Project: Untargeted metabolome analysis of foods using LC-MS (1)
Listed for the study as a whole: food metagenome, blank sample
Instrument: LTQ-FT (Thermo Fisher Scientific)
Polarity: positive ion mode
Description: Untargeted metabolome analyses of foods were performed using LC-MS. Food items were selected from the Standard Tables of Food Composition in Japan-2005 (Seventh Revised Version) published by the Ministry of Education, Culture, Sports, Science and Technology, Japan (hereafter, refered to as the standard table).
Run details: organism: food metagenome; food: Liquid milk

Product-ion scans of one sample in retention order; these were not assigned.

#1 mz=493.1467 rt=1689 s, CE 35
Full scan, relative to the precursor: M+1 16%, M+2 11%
• 476.317 : 100.00
• 475.278 : 19.52
• 458.189 : 59.38
• 405.115 : 7.15
• 364.316 : 16.60
• 363.267 : 18.16
• 346.122 : 38.72
• 345.085 : 23.83
• 274.091 : 7.32
• 270.271 : 5.06

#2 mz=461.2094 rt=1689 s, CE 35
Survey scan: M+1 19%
• 445.284 : 49.78
• 427.226 : 9.56
• 377.685 : 3.57
• 374.216 : 100.00
• 345.850 : 3.04
• 333.142 : 40.87
• 316.194 : 5.68
• 315.249 : 12.98
• 274.951 : 5.59
• 244.164 : 7.40

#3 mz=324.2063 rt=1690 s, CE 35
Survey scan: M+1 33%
• 268.156 : 100.00

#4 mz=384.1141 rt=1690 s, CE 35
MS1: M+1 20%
• 252.114 : 100.00

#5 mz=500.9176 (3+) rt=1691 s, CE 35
• 682.570 : 12.56
• 652.531 : 19.82
• 651.451 : 100.00
• 617.042 : 15.88
• 554.441 : 10.88
• 426.397 : 13.93
• 425.758 : 37.70
• 411.920 : 17.92
• 376.238 : 16.32
• 326.278 : 32.59

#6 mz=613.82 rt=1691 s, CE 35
• 597.956 : 100.00
• 596.213 : 74.12
• 591.512 : 46.70
• 570.239 : 86.04
• 536.366 : 79.05
• 481.513 : 38.77
• 273.921 : 55.32

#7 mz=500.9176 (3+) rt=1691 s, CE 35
• 850.603 : 27.05
• 652.465 : 31.01
• 651.419 : 100.00
• 447.266 : 21.02
• 425.976 : 75.73
• 416.966 : 22.58
• 411.753 : 33.01
• 408.289 : 19.87
• 376.692 : 23.60
• 326.232 : 33.42

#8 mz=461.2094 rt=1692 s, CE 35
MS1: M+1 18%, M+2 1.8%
• 443.308 : 9.67
• 425.253 : 4.05
• 331.268 : 4.70
• 242.096 : 100.00
• 224.203 : 4.15

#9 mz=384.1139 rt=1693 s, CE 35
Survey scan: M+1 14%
• 252.052 : 100.00

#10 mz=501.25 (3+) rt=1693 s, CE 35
• 850.629 : 24.27
• 750.560 : 20.91
• 733.498 : 26.81
• 682.301 : 23.54
• 652.394 : 76.32
• 651.397 : 100.00
• 617.296 : 19.87
• 426.390 : 50.88
• 318.867 : 30.27
• 317.386 : 29.10

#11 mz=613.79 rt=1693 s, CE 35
• 515.533 : 75.24
• 500.395 : 100.00

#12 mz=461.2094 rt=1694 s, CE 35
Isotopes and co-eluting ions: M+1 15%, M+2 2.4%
• 452.054 : 2.38
• 443.238 : 5.47
• 331.216 : 4.03
• 242.164 : 100.00

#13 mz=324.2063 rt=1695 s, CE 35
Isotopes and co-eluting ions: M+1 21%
• 268.155 : 100.00
• 212.168 : 2.66

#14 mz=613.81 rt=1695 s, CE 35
• 604.311 : 46.56
• 553.945 : 31.03
• 538.819 : 87.84
• 517.322 : 66.06
• 516.125 : 50.83
• 515.400 : 43.65
• 484.234 : 100.00
• 429.022 : 72.56

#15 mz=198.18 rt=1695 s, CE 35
• 156.840 : 72.27
• 142.080 : 33.76
• 128.021 : 36.91
• 121.095 : 33.94
• 114.082 : 64.70
• 107.036 : 38.89
• 100.091 : 31.71
• 97.042 : 58.89
• 95.067 : 100.00
• 82.880 : 46.24

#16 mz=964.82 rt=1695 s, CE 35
• 946.302 : 83.11
• 936.412 : 100.00
• 928.033 : 33.98
• 909.359 : 59.57
• 900.321 : 16.33
• 898.841 : 66.89
• 809.153 : 16.32
• 673.512 : 45.41

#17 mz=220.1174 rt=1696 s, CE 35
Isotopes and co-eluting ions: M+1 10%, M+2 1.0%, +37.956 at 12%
• 202.082 : 100.00
• 184.107 : 25.44
• 174.132 : 4.38
• 115.970 : 3.11
• 89.879 : 23.71

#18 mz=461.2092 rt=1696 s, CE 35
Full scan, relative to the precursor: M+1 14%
• 443.256 : 8.99
• 425.396 : 3.18
• 380.080 : 2.01
• 242.078 : 100.00

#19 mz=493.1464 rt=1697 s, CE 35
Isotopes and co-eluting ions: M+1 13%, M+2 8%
• 475.153 : 100.00
• 457.141 : 53.17
• 412.666 : 2.88
• 404.104 : 6.01
• 403.446 : 2.77
• 386.093 : 2.89
• 363.178 : 42.19
• 345.056 : 41.33
• 326.925 : 3.39

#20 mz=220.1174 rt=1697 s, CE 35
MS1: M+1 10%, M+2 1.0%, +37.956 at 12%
• 203.168 : 100.00
• 184.979 : 27.08
• 175.099 : 5.72
• 116.990 : 2.95
• 115.983 : 2.37
• 90.971 : 6.68
• 89.990 : 15.47

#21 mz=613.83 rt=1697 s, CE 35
• 597.964 : 32.69
• 596.622 : 13.60
• 594.948 : 56.15
• 584.109 : 14.60
• 575.439 : 21.78
• 563.353 : 33.91
• 554.061 : 16.09
• 515.114 : 100.00
• 497.328 : 15.30
• 451.242 : 15.05

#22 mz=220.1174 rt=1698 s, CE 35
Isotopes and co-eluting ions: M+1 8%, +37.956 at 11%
• 202.055 : 100.00
• 183.992 : 27.05
• 174.098 : 2.72
• 115.991 : 2.66
• 90.013 : 22.19

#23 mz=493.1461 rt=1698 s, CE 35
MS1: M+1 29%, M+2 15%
• 478.057 : 4.46
• 475.215 : 100.00
• 468.192 : 5.65
• 457.930 : 2.90
• 457.064 : 45.56
• 439.159 : 5.76
• 404.051 : 5.20
• 385.792 : 7.38
• 363.108 : 31.98
• 345.018 : 49.85

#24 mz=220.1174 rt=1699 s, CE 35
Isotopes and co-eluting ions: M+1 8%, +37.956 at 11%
• 202.994 : 100.00
• 185.005 : 27.69
• 174.959 : 5.07
• 90.894 : 7.93
• 90.044 : 12.56

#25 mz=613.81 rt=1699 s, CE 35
• 604.878 : 100.00
• 554.488 : 42.70
• 534.438 : 83.45
• 516.303 : 40.58
• 515.666 : 73.44
• 484.286 : 79.15
• 476.189 : 32.76
• 402.443 : 35.52
• 394.080 : 82.28
• 355.718 : 36.62

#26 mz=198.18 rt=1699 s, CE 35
• 181.058 : 32.30
• 180.103 : 100.00
• 163.066 : 44.87
• 156.870 : 45.58
• 128.041 : 33.23
• 110.962 : 28.74
• 107.066 : 74.17
• 94.882 : 31.03
• 82.921 : 63.18
• 81.017 : 40.67

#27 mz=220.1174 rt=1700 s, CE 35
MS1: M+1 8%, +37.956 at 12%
• 202.053 : 100.00
• 184.066 : 25.59
• 174.118 : 2.84
• 115.990 : 3.68
• 89.988 : 21.94

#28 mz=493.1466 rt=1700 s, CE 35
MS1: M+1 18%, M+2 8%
• 484.728 : 11.18
• 477.464 : 11.32
• 475.758 : 7.66
• 475.124 : 100.00
• 457.142 : 88.43
• 386.039 : 8.61
• 385.054 : 8.40
• 363.220 : 44.26
• 345.172 : 46.07
• 327.032 : 7.13

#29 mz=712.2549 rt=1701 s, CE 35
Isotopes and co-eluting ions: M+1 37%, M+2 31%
• 657.174 : 44.09
• 656.449 : 100.00
• 654.362 : 78.66
• 643.787 : 19.26
• 639.845 : 37.11
• 615.829 : 25.81
• 493.383 : 51.56
• 465.442 : 40.97
• 463.728 : 76.03
• 380.271 : 16.27

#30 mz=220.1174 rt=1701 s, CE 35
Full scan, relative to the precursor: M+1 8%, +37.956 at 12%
• 203.051 : 100.00
• 202.248 : 9.78
• 185.086 : 23.39
• 184.084 : 2.27
• 175.072 : 7.03
• 90.947 : 9.46
• 89.926 : 13.65

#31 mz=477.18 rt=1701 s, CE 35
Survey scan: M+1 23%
• 459.074 : 100.00
• 441.468 : 33.37
• 430.894 : 26.49
• 411.396 : 13.02
• 406.059 : 36.25
• 388.053 : 55.66
• 347.104 : 74.56
• 258.134 : 82.13

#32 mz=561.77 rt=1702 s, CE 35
• 553.900 : 63.92
• 553.201 : 100.00
• 544.407 : 22.84
• 543.399 : 19.65
• 480.393 : 72.66
• 472.335 : 69.24
• 463.304 : 18.42
• 372.867 : 14.99
• 355.303 : 14.92
• 338.157 : 20.73

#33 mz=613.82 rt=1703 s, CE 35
• 577.134 : 20.87
• 515.334 : 100.00
• 486.317 : 61.18
• 403.348 : 61.67

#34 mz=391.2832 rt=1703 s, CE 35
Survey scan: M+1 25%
• 382.650 : 41.48
• 376.679 : 100.00
• 375.087 : 46.44
• 302.279 : 20.21
• 280.055 : 52.59
• 261.994 : 97.41
• 168.076 : 59.18

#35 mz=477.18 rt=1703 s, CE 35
• 459.038 : 48.46
• 418.117 : 38.16
• 415.960 : 28.52
• 388.320 : 90.43
• 359.005 : 55.81
• 357.828 : 44.80
• 347.103 : 100.00
• 333.130 : 68.26
• 284.230 : 54.54
• 258.131 : 85.60

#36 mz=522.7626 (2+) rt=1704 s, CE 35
• 803.595 : 41.06
• 714.540 : 43.51
• 713.473 : 100.00
• 514.459 : 8.76
• 513.854 : 25.93
• 457.401 : 8.39
• 431.485 : 12.46
• 332.283 : 70.26
• 235.094 : 7.57
• 225.001 : 8.88

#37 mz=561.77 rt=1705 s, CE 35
• 553.713 : 100.00
• 507.253 : 26.86
• 480.398 : 25.93
• 472.997 : 12.04
• 472.351 : 27.93
• 471.701 : 21.00
• 455.208 : 13.29
• 373.436 : 17.92
• 258.032 : 13.67
• 192.945 : 12.49

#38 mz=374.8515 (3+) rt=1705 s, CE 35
• 633.385 : 7.89
• 443.437 : 9.28
• 400.695 : 8.15
• 399.949 : 11.60
• 369.025 : 20.81
• 366.856 : 37.48
• 365.424 : 7.82
• 363.325 : 100.00
• 356.421 : 9.09
• 317.230 : 9.64

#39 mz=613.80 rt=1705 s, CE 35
• 595.894 : 21.30
• 555.113 : 15.04
• 548.106 : 82.42
• 516.147 : 100.00
• 515.415 : 96.68
• 491.838 : 46.73
• 415.176 : 13.26
• 368.103 : 71.34

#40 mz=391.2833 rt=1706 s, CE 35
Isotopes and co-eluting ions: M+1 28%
• 381.006 : 21.23
• 309.791 : 21.50
• 280.175 : 28.54
• 279.192 : 45.68
• 261.944 : 19.41
• 260.717 : 14.31
• 168.009 : 32.23
• 167.043 : 32.32
• 149.964 : 34.33
• 148.995 : 100.00

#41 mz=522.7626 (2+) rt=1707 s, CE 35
• 804.492 : 9.67
• 803.430 : 38.70
• 714.490 : 14.17
• 713.416 : 100.00
• 695.406 : 7.68
• 568.003 : 7.51
• 514.058 : 17.46
• 466.405 : 5.43
• 449.299 : 5.66
• 332.241 : 36.08

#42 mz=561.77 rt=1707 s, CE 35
• 553.744 : 54.35
• 515.277 : 41.43
• 480.471 : 100.00
• 478.318 : 23.21
• 472.027 : 77.78
• 436.200 : 47.66
• 408.248 : 30.83
• 337.334 : 43.87
• 240.990 : 21.83
• 240.283 : 27.95

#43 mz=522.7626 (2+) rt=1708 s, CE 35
• 803.425 : 24.33
• 715.558 : 10.28
• 714.409 : 59.62
• 713.406 : 100.00
• 695.509 : 9.94
• 614.460 : 18.15
• 514.193 : 20.42
• 505.248 : 10.90
• 431.126 : 9.89
• 332.230 : 58.06

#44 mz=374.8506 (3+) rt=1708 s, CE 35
• 633.500 : 13.33
• 564.310 : 20.06
• 536.210 : 8.06
• 472.260 : 13.18
• 400.260 : 32.67
• 366.792 : 28.05
• 363.144 : 100.00
• 357.050 : 15.60
• 346.331 : 8.24
• 317.013 : 11.85

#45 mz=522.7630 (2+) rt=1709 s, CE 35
• 810.720 : 22.46
• 803.549 : 32.98
• 802.755 : 6.40
• 714.501 : 29.76
• 713.481 : 100.00
• 614.442 : 8.59
• 513.843 : 32.18
• 431.239 : 12.56
• 333.343 : 6.64
• 332.227 : 44.80

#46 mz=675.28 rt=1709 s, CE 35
• 657.904 : 19.41
• 585.068 : 59.47
• 492.375 : 17.29
• 332.316 : 100.00
• 295.787 : 14.76

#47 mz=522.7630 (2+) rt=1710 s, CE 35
• 914.654 : 9.24
• 804.341 : 14.06
• 803.509 : 25.49
• 714.487 : 33.76
• 713.431 : 100.00
• 614.424 : 11.30
• 514.245 : 19.87
• 449.258 : 7.27
• 431.366 : 9.66
• 332.218 : 41.67

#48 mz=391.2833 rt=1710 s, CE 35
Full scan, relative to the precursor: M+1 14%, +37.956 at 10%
• 383.933 : 12.08
• 318.062 : 16.10
• 279.895 : 78.12
• 279.043 : 9.92
• 167.904 : 20.17
• 166.959 : 23.40
• 149.827 : 15.04
• 148.972 : 100.00
• 127.895 : 29.98

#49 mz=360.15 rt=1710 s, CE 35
• 350.683 : 39.62
• 342.921 : 100.00
• 342.080 : 8.03
• 328.934 : 7.15
• 324.914 : 27.71
• 319.224 : 11.54
• 288.780 : 4.54
• 285.784 : 11.29
• 261.991 : 9.76
• 162.950 : 18.90

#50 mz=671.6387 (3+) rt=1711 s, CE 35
• 1993.817 : 26.37
• 1993.178 : 13.39
• 1991.995 : 12.49
• 856.465 : 24.26
• 855.786 : 100.00
• 823.254 : 13.90
• 702.291 : 26.59
• 637.749 : 15.30
• 573.606 : 26.00
• 304.204 : 19.27

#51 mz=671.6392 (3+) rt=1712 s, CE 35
• 1991.598 : 32.18
• 1987.134 : 68.12
• 1977.602 : 27.00
• 1974.344 : 34.01
• 1969.891 : 39.50
• 1933.748 : 100.00
• 1929.626 : 31.98
• 856.305 : 70.31
• 855.513 : 71.53
• 573.600 : 34.28

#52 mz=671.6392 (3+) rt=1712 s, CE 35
• 1983.245 : 55.13
• 1969.230 : 20.01
• 1960.279 : 26.49
• 1897.611 : 28.39
• 1863.661 : 23.34
• 856.646 : 25.56
• 855.738 : 100.00
• 847.175 : 21.29
• 702.179 : 19.38
• 573.958 : 19.81

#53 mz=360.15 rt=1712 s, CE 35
• 350.990 : 44.24
• 344.724 : 34.03
• 343.015 : 100.00
• 342.315 : 42.94
• 329.027 : 29.20
• 324.934 : 48.29
• 309.923 : 13.93
• 307.264 : 15.87
• 298.011 : 18.21
• 262.208 : 23.06

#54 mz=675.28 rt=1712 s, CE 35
• 657.590 : 41.53
• 640.488 : 28.47
• 543.120 : 6.73
• 509.993 : 6.74
• 431.291 : 9.51
• 344.105 : 10.75
• 332.207 : 100.00
• 266.724 : 13.65
• 235.013 : 18.33

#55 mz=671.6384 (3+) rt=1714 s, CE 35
• 1995.396 : 20.57
• 1994.672 : 58.15
• 1984.029 : 23.93
• 1980.488 : 22.91
• 1971.797 : 58.84
• 1967.348 : 31.18
• 855.880 : 100.00
• 846.859 : 17.08
• 573.756 : 25.85
• 304.272 : 17.14

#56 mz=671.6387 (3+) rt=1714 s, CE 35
• 1998.443 : 23.68
• 1986.759 : 27.25
• 1975.455 : 96.24
• 1936.196 : 27.47
• 856.053 : 68.02
• 855.451 : 100.00
• 823.146 : 25.81
• 702.197 : 26.29
• 573.532 : 48.66
• 304.271 : 27.03

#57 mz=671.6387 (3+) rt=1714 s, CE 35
• 1976.508 : 46.51
• 1952.888 : 22.16
• 1947.959 : 31.67
• 1920.305 : 20.85
• 856.731 : 27.22
• 855.734 : 100.00
• 847.668 : 13.89
• 846.909 : 18.41
• 573.649 : 33.50
• 304.312 : 23.17

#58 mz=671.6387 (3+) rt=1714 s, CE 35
• 1995.219 : 12.01
• 1987.738 : 11.02
• 1975.071 : 25.22
• 1972.292 : 16.60
• 1938.621 : 25.76
• 856.797 : 45.36
• 855.961 : 100.00
• 847.312 : 14.47
• 573.683 : 20.39
• 304.196 : 19.20

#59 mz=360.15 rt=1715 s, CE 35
• 342.835 : 100.00
• 342.079 : 90.77
• 330.075 : 20.57
• 325.029 : 6.23
• 319.110 : 10.16
• 261.983 : 16.50
• 255.041 : 24.38
• 247.230 : 6.45
• 229.235 : 9.39
• 147.128 : 6.40

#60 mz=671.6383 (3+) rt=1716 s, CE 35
• 1973.410 : 13.51
• 1968.364 : 11.12
• 1961.534 : 11.85
• 855.734 : 100.00
• 846.860 : 13.43
• 823.302 : 11.25
• 702.199 : 19.38
• 637.590 : 11.74
• 573.553 : 34.96
• 304.196 : 20.00

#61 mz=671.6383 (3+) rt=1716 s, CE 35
• 1992.068 : 30.49
• 1988.194 : 13.70
• 1967.457 : 26.20
• 856.615 : 14.81
• 855.748 : 100.00
• 847.089 : 18.30
• 702.141 : 21.23
• 637.581 : 15.99
• 573.656 : 23.41
• 304.196 : 17.03

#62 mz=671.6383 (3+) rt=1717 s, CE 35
• 1971.865 : 9.11
• 1948.903 : 12.16
• 856.659 : 25.02
• 855.764 : 100.00
• 847.700 : 9.75
• 846.814 : 9.34
• 823.205 : 10.42
• 702.226 : 13.51
• 573.606 : 26.32
• 304.309 : 15.28

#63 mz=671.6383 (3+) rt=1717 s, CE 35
• 1999.033 : 38.21
• 1995.315 : 21.91
• 1986.646 : 13.93
• 1948.253 : 15.84
• 1932.180 : 16.54
• 856.667 : 37.96
• 855.936 : 100.00
• 847.350 : 19.62
• 573.721 : 24.80
• 304.238 : 23.22

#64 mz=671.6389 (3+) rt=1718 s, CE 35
• 1986.813 : 15.08
• 1982.371 : 14.18
• 1936.866 : 15.62
• 856.662 : 55.18
• 855.880 : 100.00
• 847.630 : 16.97
• 702.284 : 17.47
• 637.818 : 17.96
• 573.709 : 31.54
• 304.212 : 30.96

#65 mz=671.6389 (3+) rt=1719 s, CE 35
• 1977.864 : 36.82
• 1972.996 : 95.95
• 1963.038 : 24.38
• 1950.412 : 53.61
• 1939.251 : 100.00
• 857.134 : 28.71
• 856.432 : 94.58
• 702.743 : 26.51
• 574.232 : 24.32
• 304.352 : 22.91

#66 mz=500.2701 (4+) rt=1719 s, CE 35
• 1994.791 : 30.27
• 1993.184 : 100.00
• 1990.651 : 18.73
• 1988.507 : 22.67
• 1982.951 : 23.07
• 1973.688 : 23.50
• 1903.305 : 41.38
• 527.066 : 42.94
• 492.116 : 17.43
• 435.020 : 29.15

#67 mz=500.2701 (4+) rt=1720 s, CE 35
• 1998.923 : 25.51
• 1995.396 : 52.05
• 1986.201 : 24.80
• 1985.025 : 26.22
• 1927.627 : 36.47
• 1908.268 : 43.31
• 1902.605 : 100.00
• 576.727 : 25.95
• 526.880 : 32.30
• 491.476 : 33.30

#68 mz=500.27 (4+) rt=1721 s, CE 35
• 1999.786 : 100.00
• 1985.708 : 20.75
• 1932.769 : 96.92
• 1927.031 : 25.46
• 1923.368 : 37.74
• 1880.693 : 15.08
• 583.656 : 17.96
• 527.031 : 72.07
• 491.545 : 51.03
• 435.083 : 46.92

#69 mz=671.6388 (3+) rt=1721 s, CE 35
• 1996.714 : 57.23
• 1990.429 : 11.10
• 1972.737 : 47.36
• 1971.449 : 27.51
• 1956.306 : 100.00
• 1953.984 : 52.44
• 857.071 : 17.85
• 856.409 : 47.92
• 703.130 : 8.06
• 304.277 : 11.30

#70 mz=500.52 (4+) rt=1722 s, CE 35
• 1994.693 : 100.00
• 1989.030 : 26.54
• 1987.213 : 18.55
• 1986.150 : 25.98
• 1967.344 : 26.42
• 1945.402 : 43.46
• 1922.597 : 56.49
• 527.170 : 50.88
• 491.549 : 41.60
• 435.055 : 25.51

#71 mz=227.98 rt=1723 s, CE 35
• 210.173 : 5.38
• 186.853 : 100.00

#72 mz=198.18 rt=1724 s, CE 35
• 180.983 : 19.58
• 180.123 : 46.73
• 156.823 : 100.00
• 128.059 : 23.05
• 121.113 : 29.17
• 110.976 : 19.06
• 106.960 : 16.14
• 96.966 : 36.77
• 82.984 : 40.87
• 68.926 : 20.32

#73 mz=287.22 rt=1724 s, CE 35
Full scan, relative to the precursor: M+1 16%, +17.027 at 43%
• 268.839 : 100.00
• 256.046 : 15.97
• 245.982 : 67.72
• 241.073 : 36.06
• 224.965 : 7.86
• 201.187 : 25.00
• 160.035 : 14.55
• 144.904 : 20.98

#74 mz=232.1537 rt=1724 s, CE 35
• 214.976 : 3.28
• 214.061 : 4.32
• 208.991 : 3.44
• 191.012 : 16.00
• 173.045 : 100.00
• 144.141 : 2.83
• 84.936 : 40.36

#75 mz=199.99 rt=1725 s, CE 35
• 181.960 : 2.14
• 158.928 : 100.00

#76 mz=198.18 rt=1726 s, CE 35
• 180.958 : 71.58
• 179.898 : 48.00
• 156.951 : 100.00
• 142.124 : 45.95
• 110.943 : 46.66
• 106.973 : 60.11
• 99.872 : 41.02
• 96.873 : 39.79
• 92.921 : 54.64
• 83.042 : 61.91

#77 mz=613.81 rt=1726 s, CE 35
• 578.687 : 16.47
• 575.573 : 100.00
• 572.839 : 13.98
• 571.023 : 10.72
• 556.320 : 11.79
• 531.183 : 52.73
• 506.194 : 17.20
• 435.772 : 18.69

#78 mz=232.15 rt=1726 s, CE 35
• 215.147 : 2.96
• 214.010 : 6.05
• 191.027 : 20.10
• 172.943 : 100.00
• 144.033 : 4.69

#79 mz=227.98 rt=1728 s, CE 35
• 210.132 : 2.89
• 186.856 : 100.00

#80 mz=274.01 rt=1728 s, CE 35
• 260.000 : 53.22
• 255.785 : 28.30
• 250.911 : 16.83
• 232.861 : 100.00
• 229.971 : 11.09
• 228.021 : 23.24
• 197.031 : 12.03
• 175.921 : 8.32
• 175.109 : 11.69
• 131.021 : 6.90

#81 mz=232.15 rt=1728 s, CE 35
• 228.972 : 6.43
• 214.168 : 8.25
• 190.840 : 28.86
• 186.042 : 6.44
• 173.009 : 85.84
• 84.900 : 100.00

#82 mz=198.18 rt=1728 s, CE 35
• 180.103 : 27.17
• 156.936 : 100.00
• 121.089 : 15.88
• 114.044 : 10.55
• 110.976 : 10.52
• 107.114 : 14.04
• 97.003 : 38.55
• 95.006 : 10.35
• 82.973 : 20.10
• 80.898 : 16.22

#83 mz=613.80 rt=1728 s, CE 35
• 515.296 : 100.00
• 397.069 : 81.74

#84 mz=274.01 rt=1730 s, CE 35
• 256.189 : 97.75
• 246.252 : 50.73
• 238.293 : 79.25
• 233.068 : 100.00
• 228.918 : 31.37
• 227.742 : 49.66
• 216.260 : 32.93
• 215.038 : 24.10
• 140.974 : 11.02
• 130.900 : 25.81

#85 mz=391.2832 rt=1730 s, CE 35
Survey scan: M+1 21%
• 384.211 : 14.11
• 379.936 : 18.05
• 315.921 : 13.43
• 280.002 : 49.71
• 279.238 : 46.83
• 263.199 : 12.70
• 167.987 : 36.43
• 166.900 : 56.01
• 150.024 : 24.04
• 149.019 : 100.00

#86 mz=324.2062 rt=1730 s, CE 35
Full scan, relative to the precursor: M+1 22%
• 305.034 : 8.80
• 288.766 : 19.47
• 270.980 : 6.71
• 269.161 : 100.00
• 268.155 : 23.49
• 259.028 : 3.04
• 252.761 : 2.28
• 241.306 : 2.64
• 211.754 : 2.27
• 162.887 : 2.76

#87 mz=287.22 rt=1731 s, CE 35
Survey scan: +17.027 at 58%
• 269.717 : 23.99
• 269.066 : 26.88
• 246.831 : 39.01
• 245.821 : 100.00
• 228.939 : 22.19
• 227.979 : 40.53
• 222.827 : 38.72
• 149.109 : 20.20
• 125.166 : 44.43
• 111.027 : 31.62

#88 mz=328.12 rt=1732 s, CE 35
• 316.850 : 2.10
• 310.129 : 18.74
• 292.312 : 7.18
• 262.128 : 10.19
• 196.059 : 100.00

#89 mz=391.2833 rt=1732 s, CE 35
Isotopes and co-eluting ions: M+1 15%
• 383.427 : 31.69
• 379.845 : 65.38
• 361.048 : 13.87
• 279.909 : 71.97
• 279.045 : 45.78
• 259.004 : 27.10
• 167.790 : 39.58
• 166.964 : 68.70
• 149.984 : 50.68
• 149.036 : 100.00

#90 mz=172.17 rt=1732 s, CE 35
• 153.885 : 13.64
• 143.067 : 3.24
• 135.899 : 3.79
• 130.942 : 100.00
• 113.115 : 3.97
• 111.022 : 6.98
• 90.101 : 6.01
• 84.054 : 2.36
• 74.985 : 2.19

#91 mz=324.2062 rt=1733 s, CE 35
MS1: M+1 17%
• 279.146 : 4.04
• 271.126 : 3.45
• 269.255 : 100.00

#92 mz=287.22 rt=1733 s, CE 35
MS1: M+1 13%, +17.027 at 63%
• 251.140 : 39.82
• 240.971 : 72.12
• 238.890 : 35.50
• 232.934 : 66.06
• 224.924 : 19.38
• 223.042 : 19.79
• 199.001 : 100.00
• 179.155 : 91.60
• 174.992 : 44.95
• 125.133 : 26.61

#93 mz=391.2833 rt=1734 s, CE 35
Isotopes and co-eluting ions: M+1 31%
• 375.147 : 14.12
• 370.426 : 19.19
• 333.920 : 16.43
• 280.133 : 65.62
• 279.132 : 24.76
• 261.923 : 9.92
• 259.122 : 24.06
• 168.064 : 12.14
• 149.986 : 70.65
• 148.922 : 100.00

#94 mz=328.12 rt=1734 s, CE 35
• 311.302 : 14.50
• 310.079 : 35.01
• 262.113 : 7.98
• 196.094 : 100.00

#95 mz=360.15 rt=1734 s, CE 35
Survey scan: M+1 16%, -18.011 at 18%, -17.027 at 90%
• 343.192 : 100.00
• 342.422 : 8.11
• 324.846 : 25.51
• 319.345 : 13.49
• 298.857 : 14.54

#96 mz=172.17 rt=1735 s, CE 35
• 154.857 : 5.72
• 153.868 : 17.85
• 148.839 : 4.86
• 130.879 : 100.00
• 94.040 : 2.00

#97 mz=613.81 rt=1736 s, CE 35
• 595.409 : 33.11
• 578.266 : 100.00
• 541.872 : 45.21
• 493.088 : 39.38
• 472.925 : 61.23
• 450.929 : 36.96
• 310.157 : 63.62

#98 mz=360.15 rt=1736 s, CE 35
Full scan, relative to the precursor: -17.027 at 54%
• 343.034 : 63.28
• 342.015 : 100.00
• 324.736 : 11.80
• 316.216 : 22.53
• 288.217 : 5.49
• 282.315 : 41.87
• 278.211 : 5.37
• 225.100 : 15.83

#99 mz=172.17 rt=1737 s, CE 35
• 153.975 : 25.88
• 130.971 : 100.00
• 130.027 : 4.08
• 115.112 : 3.78
• 112.111 : 7.79

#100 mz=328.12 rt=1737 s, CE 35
• 310.169 : 33.54
• 272.079 : 3.41
• 269.004 : 3.18
• 262.314 : 11.61
• 237.908 : 2.69
• 222.201 : 2.48
• 196.032 : 100.00
• 184.160 : 3.75

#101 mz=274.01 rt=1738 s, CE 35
• 255.974 : 100.00
• 251.084 : 27.66
• 232.998 : 73.49
• 218.131 : 17.64
• 215.079 : 17.40
• 205.158 : 24.05
• 184.173 : 15.81
• 160.122 : 25.66
• 154.005 : 32.25
• 130.973 : 14.73

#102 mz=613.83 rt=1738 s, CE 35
• 596.753 : 68.02
• 590.463 : 71.53
• 576.998 : 28.37
• 572.601 : 22.57
• 567.922 : 100.00
• 566.559 : 96.83
• 565.538 : 73.29
• 480.875 : 60.74
• 480.050 : 73.39
• 391.275 : 35.47

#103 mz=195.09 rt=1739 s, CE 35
• 177.111 : 7.93
• 153.814 : 10.96
• 137.963 : 100.00
• 133.092 : 8.84
• 122.917 : 2.65
• 119.837 : 5.19
• 89.024 : 2.04
• 84.924 : 2.18

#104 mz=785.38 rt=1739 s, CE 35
• 638.382 : 100.00
• 629.528 : 26.90
• 621.614 : 8.25
• 620.694 : 62.60
• 561.434 : 8.06
• 525.428 : 18.09
• 508.247 : 20.03
• 414.191 : 7.11
• 396.936 : 39.62
• 358.377 : 10.12

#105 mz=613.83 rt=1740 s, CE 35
• 546.622 : 100.00
• 490.420 : 70.95
• 452.085 : 68.31
• 253.136 : 28.61

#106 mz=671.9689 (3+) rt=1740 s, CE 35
• 1998.938 : 9.89
• 1987.493 : 68.16
• 1986.638 : 100.00
• 1979.488 : 98.83
• 1970.372 : 15.65
• 1961.722 : 12.01
• 1944.446 : 25.27
• 1943.266 : 46.41
• 1894.606 : 12.21
• 856.311 : 10.09

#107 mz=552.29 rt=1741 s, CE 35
• 543.570 : 53.91
• 532.288 : 43.82
• 526.871 : 28.88
• 523.214 : 23.85
• 504.041 : 38.23
• 495.096 : 30.25
• 486.364 : 100.00
• 478.002 : 35.55
• 477.255 : 51.22
• 429.773 : 23.07

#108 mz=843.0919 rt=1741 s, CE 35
• 826.446 : 38.11
• 815.523 : 97.85
• 806.874 : 100.00
• 634.275 : 50.44

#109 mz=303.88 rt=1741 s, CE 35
• 283.289 : 6.06
• 280.868 : 10.14
• 262.912 : 100.00
• 257.508 : 3.49

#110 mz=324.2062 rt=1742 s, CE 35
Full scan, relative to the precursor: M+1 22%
• 268.205 : 100.00

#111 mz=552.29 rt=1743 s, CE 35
• 544.469 : 100.00
• 543.371 : 41.06
• 532.298 : 39.45
• 503.948 : 96.97
• 495.537 : 30.54
• 486.962 : 50.39
• 486.088 : 91.55
• 477.477 : 36.72
• 472.465 : 46.29
• 446.747 : 31.05

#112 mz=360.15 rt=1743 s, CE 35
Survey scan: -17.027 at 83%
• 354.402 : 17.03
• 353.665 : 100.00
• 351.025 : 65.92
• 343.013 : 68.21
• 342.147 : 20.43
• 325.229 : 20.36
• 319.890 : 17.42
• 310.868 : 15.95
• 301.217 : 12.37
• 280.063 : 11.29

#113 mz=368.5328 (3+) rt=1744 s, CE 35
• 495.994 : 4.89
• 495.064 : 100.00
• 486.523 : 39.99
• 438.590 : 2.71
• 437.734 : 9.88
• 426.160 : 3.99
• 327.189 : 4.65
• 116.031 : 2.74

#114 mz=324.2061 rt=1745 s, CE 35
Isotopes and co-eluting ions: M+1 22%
• 268.177 : 100.00

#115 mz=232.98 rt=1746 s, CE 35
• 217.968 : 16.39
• 215.103 : 6.85
• 209.842 : 13.83
• 195.061 : 3.62
• 191.889 : 100.00
• 176.897 : 4.39
• 174.065 : 14.54
• 173.034 : 42.82
• 85.893 : 4.85
• 84.865 : 10.24

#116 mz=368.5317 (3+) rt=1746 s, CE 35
• 495.894 : 10.88
• 494.995 : 100.00
• 486.324 : 16.10
• 477.636 : 6.06
• 438.019 : 11.64
• 359.410 : 2.11
• 327.185 : 6.14
• 254.222 : 2.65

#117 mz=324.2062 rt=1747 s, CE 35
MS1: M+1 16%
• 268.230 : 100.00
• 212.152 : 3.48

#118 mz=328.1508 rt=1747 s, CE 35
• 310.257 : 100.00
• 286.905 : 3.20
• 196.008 : 10.38
• 184.095 : 42.97
• 104.019 : 11.42
